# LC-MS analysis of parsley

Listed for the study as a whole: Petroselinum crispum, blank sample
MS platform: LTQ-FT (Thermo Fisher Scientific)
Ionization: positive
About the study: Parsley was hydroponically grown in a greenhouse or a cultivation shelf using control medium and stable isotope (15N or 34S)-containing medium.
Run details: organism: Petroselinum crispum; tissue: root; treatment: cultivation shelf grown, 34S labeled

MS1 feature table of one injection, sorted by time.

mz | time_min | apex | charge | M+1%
649.2965 | 33.75 | 5.3e4 | - | -
591.2017 | 33.75 | 5.2e4 | 1 | 33
745.3139 | 33.75 | 2.5e4 | - | -
562.0717 | 33.75 | 1.6e4 | - | -
685.3201 | 33.75 | 1.5e4 | - | -
254.0656 | 33.82 | 9.4e4 | - | -
573.2641 | 33.82 | 2.5e4 | - | -
468.2083 | 33.82 | 1.2e4 | - | -
529.2468 | 33.89 | 2.8e4 | - | -
613.1753 | 33.98 | 1.2e5 | 1 | 31
595.1656 | 33.98 | 2.8e4 | - | -
353.1333 | 33.98 | 2.0e4 | - | -
835.2535 | 33.98 | 1.8e4 | - | -
389.1067 | 34.06 | 6.9e4 | - | -
406.1337 | 34.06 | 4.9e4 | 1 | 23
772.3340 | 34.06 | 3.8e4 | - | -
474.1955 | 34.06 | 2.3e4 | - | -
353.0869 | 34.06 | 2.1e4 | - | -
686.2348 | 34.06 | 2.1e4 | - | -
462.2337 | 34.06 | 1.8e4 | - | -
445.2068 | 34.06 | 1.7e4 | - | -
879.2887 | 34.12 | 3.6e4 | - | -
321.0814 | 34.20 | 6.6e4 | - | -
492.2068 | 34.20 | 3.6e4 | - | -
546.0659 | 34.20 | 2.1e4 | - | -
436.3414 | 34.20 | 2.1e4 | - | -
429.1395 | 34.20 | 1.6e4 | - | -
508.2016 | 34.20 | 1.6e4 | - | -
547.0705 | 34.20 | 1.5e4 | - | -
893.2903 | 34.24 | 1.1e5 | 1 | 45
910.3170 | 34.24 | 1.0e5 | 1 | 52
447.1492 | 34.24 | 9.7e4 | 1 | 23
832.3432 | 34.24 | 4.0e4 | 1 | 51
485.1038 | 34.24 | 3.6e4 | - | -
469.1307 | 34.24 | 3.2e4 | - | -
576.1907 | 34.24 | 2.2e4 | - | -
582.7852 | 34.24 | 1.7e4 | - | -
331.1018 | 34.24 | 1.3e4 | - | -
586.2126 | 34.28 | 2.0e4 | - | -
985.3482 | 34.28 | 1.6e4 | - | -
652.2513 | 34.28 | 1.3e4 | - | -
359.1331 | 34.32 | 1.4e5 | 1 | 18
538.2092 | 34.32 | 1.3e5 | 1 | 27
313.0916 | 34.32 | 4.9e4 | - | -
647.2176 | 34.32 | 3.7e4 | - | -
684.2610 | 34.32 | 3.4e4 | - | -
414.2326 | 34.32 | 1.8e4 | - | -
476.1850 | 34.32 | 1.6e4 | - | -
386.2015 | 34.38 | 1.5e5 | 1 | 15
366.2119 | 34.38 | 4.5e4 | - | -
394.2438 | 34.38 | 2.3e4 | - | -
754.3659 | 34.38 | 2.0e4 | - | -
485.1621 | 34.38 | 1.7e4 | - | -
436.1807 | 34.44 | 9.0e4 | - | -
482.1635 | 34.44 | 4.9e4 | - | -
683.2574 | 34.52 | 1.1e5 | - | -
396.1753 | 34.52 | 2.7e4 | - | -
703.1821 | 34.52 | 2.5e4 | - | -
487.1647 | 34.52 | 2.2e4 | - | -
719.1466 | 34.52 | 1.6e4 | - | -
638.8128 | 34.52 | 1.6e4 | - | -
325.1124 | 34.52 | 1.4e4 | - | -
1094.5082 | 34.57 | 7.5e4 | - | -
1094.2555 | 34.57 | 7.1e4 | 2 | 74
1095.0078 | 34.57 | 4.1e4 | - | -
544.2018 | 34.57 | 1.4e4 | - | -
562.0714 | 34.57 | 1.3e4 | - | -
483.1930 | 34.62 | 1.5e4 | - | -
618.2018 | 34.69 | 5.4e4 | - | -
567.1704 | 34.69 | 5.2e4 | - | -
623.1574 | 34.69 | 2.2e4 | - | -
323.0733 | 34.69 | 1.8e4 | - | -
339.0472 | 34.69 | 1.4e4 | - | -
515.2325 | 34.74 | 3.1e4 | - | -
536.1961 | 34.79 | 1.7e4 | - | -
729.2233 | 34.83 | 6.3e4 | 1 | 35
435.1278 | 34.83 | 2.1e4 | - | -
448.1809 | 34.83 | 1.9e4 | - | -
568.1755 | 34.83 | 1.5e4 | - | -
611.1609 | 34.83 | 1.3e4 | - | -
566.2449 | 34.87 | 3.6e4 | 1 | 29
736.2273 | 34.87 | 1.7e4 | - | -
959.6699 | 34.87 | 1.3e4 | - | -
531.2065 | 34.90 | 6.4e4 | 1 | 33
712.1913 | 34.90 | 1.5e4 | - | -
516.1974 | 34.94 | 1.3e5 | 1 | 31
318.1179 | 34.94 | 1.1e5 | 1 | 13
266.1496 | 34.94 | 5.0e4 | - | -
325.1490 | 34.94 | 3.8e4 | - | -
651.2620 | 34.94 | 3.3e4 | 1 | 29
346.1492 | 34.94 | 2.4e4 | - | -
962.2370 | 34.94 | 1.6e4 | - | -
675.7525 | 34.94 | 1.5e4 | - | -
750.2037 | 34.94 | 1.5e4 | - | -
614.7400 | 34.94 | 1.4e4 | - | -
248.1392 | 34.94 | 1.3e4 | - | -
343.1383 | 34.98 | 6.9e4 | - | -
505.1910 | 34.98 | 6.6e4 | - | -
721.1643 | 34.98 | 5.0e4 | 1 | 30
689.2253 | 34.98 | 4.8e4 | - | -
829.2998 | 34.98 | 4.0e4 | - | -
728.2945 | 34.98 | 2.9e4 | - | -
712.3025 | 34.98 | 2.7e4 | - | -
325.1130 | 34.98 | 2.2e4 | - | -
519.2127 | 34.98 | 1.6e4 | - | -
561.1966 | 34.98 | 1.4e4 | - | -
478.1998 | 35.03 | 3.0e4 | - | -
429.1859 | 35.03 | 1.9e4 | - | -
629.2167 | 35.03 | 1.6e4 | - | -
452.2122 | 35.09 | 2.0e4 | - | -
705.1981 | 35.14 | 6.3e4 | 1 | 27
323.1961 | 35.14 | 3.7e4 | - | -
737.2097 | 35.14 | 2.0e4 | - | -
720.1594 | 35.14 | 1.6e4 | - | -
506.1943 | 35.14 | 1.6e4 | - | -
550.2116 | 35.14 | 1.4e4 | - | -
234.1335 | 35.20 | 1.4e4 | - | -
344.1422 | 35.20 | 1.3e4 | - | -
444.2063 | 35.31 | 2.5e4 | - | -
480.2169 | 35.35 | 1.0e5 | 1 | 24
500.2963 | 35.35 | 4.6e4 | 1 | 30
697.2307 | 35.38 | 8.6e4 | 1 | 34
653.8092 | 35.38 | 5.0e4 | 2 | 65
732.2696 | 35.38 | 3.2e4 | 1 | 36
680.2375 | 35.38 | 3.1e4 | 1 | 39
487.1657 | 35.38 | 2.0e4 | - | -
719.1490 | 35.38 | 1.6e4 | - | -
427.1573 | 35.44 | 6.5e4 | 1 | 20
472.1808 | 35.44 | 1.4e4 | - | -
367.1330 | 35.48 | 4.2e4 | 1 | 18
903.2395 | 35.48 | 3.6e4 | 1 | 44
295.1277 | 35.48 | 2.4e4 | - | -
765.2929 | 35.53 | 3.7e4 | 1 | 43
503.1746 | 35.53 | 2.2e4 | - | -
703.1822 | 35.53 | 1.7e4 | - | -
399.1646 | 35.59 | 6.9e4 | 1 | 18
434.2014 | 35.59 | 6.1e4 | 1 | 19
743.2025 | 35.59 | 5.3e4 | 1 | 36
312.1649 | 35.59 | 4.9e4 | 1 | 12
337.1753 | 35.59 | 4.4e4 | 1 | 20
426.2327 | 35.59 | 3.0e4 | - | -
439.1568 | 35.59 | 2.4e4 | - | -
295.1032 | 35.59 | 2.3e4 | - | -
652.1858 | 35.59 | 1.5e4 | - | -
488.2698 | 35.59 | 1.4e4 | - | -
692.3327 | 35.64 | 2.3e4 | - | -
474.2179 | 35.64 | 1.8e4 | - | -
340.1390 | 35.64 | 1.7e4 | - | -
403.1566 | 35.64 | 1.7e4 | - | -
419.1323 | 35.64 | 1.6e4 | - | -
363.1646 | 35.71 | 4.6e4 | 1 | 20
423.1959 | 35.71 | 4.1e4 | - | -
381.1756 | 35.71 | 1.6e4 | - | -
380.1911 | 35.76 | 3.1e4 | - | -
566.1710 | 35.76 | 2.6e4 | 1 | 40
724.2990 | 35.76 | 1.6e4 | - | -
477.1786 | 35.82 | 3.9e4 | - | -
934.3112 | 35.82 | 2.0e4 | - | -
555.3176 | 35.89 | 4.1e4 | - | -
339.2004 | 35.89 | 1.9e4 | - | -
476.1756 | 36.03 | 1.6e5 | - | -
417.1019 | 36.03 | 2.1e4 | - | -
309.1907 | 36.03 | 1.7e4 | - | -
661.1969 | 36.10 | 8.5e4 | 1 | 34
802.2758 | 36.10 | 5.9e4 | 1 | 41
459.1488 | 36.10 | 2.1e4 | - | -
481.1314 | 36.10 | 1.6e4 | - | -
707.2792 | 36.10 | 1.4e4 | - | -
526.2489 | 36.10 | 1.3e4 | - | -
665.2286 | 36.15 | 1.3e5 | 1 | 32
682.2548 | 36.15 | 6.8e4 | - | -
754.2756 | 36.15 | 5.4e4 | 1 | 35
481.2280 | 36.15 | 2.5e4 | - | -
737.2508 | 36.15 | 2.3e4 | - | -
380.0177 | 36.15 | 1.5e4 | - | -
839.1600 | 36.15 | 1.4e4 | - | -
967.4170 | 36.15 | 1.3e4 | - | -
309.0969 | 36.15 | 1.3e4 | - | -
503.1755 | 36.15 | 1.3e4 | - | -
670.2327 | 36.19 | 6.1e4 | 1 | 37
372.1650 | 36.19 | 3.5e4 | 1 | 23
365.0632 | 36.19 | 3.0e4 | - | -
327.1069 | 36.19 | 2.8e4 | - | -
719.2395 | 36.19 | 2.3e4 | - | -
707.1255 | 36.19 | 1.9e4 | 1 | 44
349.0887 | 36.19 | 1.8e4 | - | -
388.1594 | 36.19 | 1.6e4 | - | -
491.1538 | 36.19 | 1.5e4 | - | -
768.2551 | 36.22 | 1.7e5 | 1 | 38
751.2284 | 36.22 | 3.8e4 | - | -
828.3495 | 36.22 | 2.9e4 | - | -
571.1659 | 36.22 | 2.2e4 | - | -
562.9533 | 36.22 | 1.4e4 | - | -
589.1758 | 36.22 | 1.3e4 | - | -
502.2490 | 36.27 | 7.2e4 | 1 | 24
516.1960 | 36.27 | 6.8e4 | 1 | 24
597.1807 | 36.27 | 3.2e4 | 1 | 27
632.2176 | 36.27 | 2.4e4 | - | -
453.1386 | 36.27 | 1.7e4 | - | -
773.2129 | 36.33 | 2.2e4 | - | -
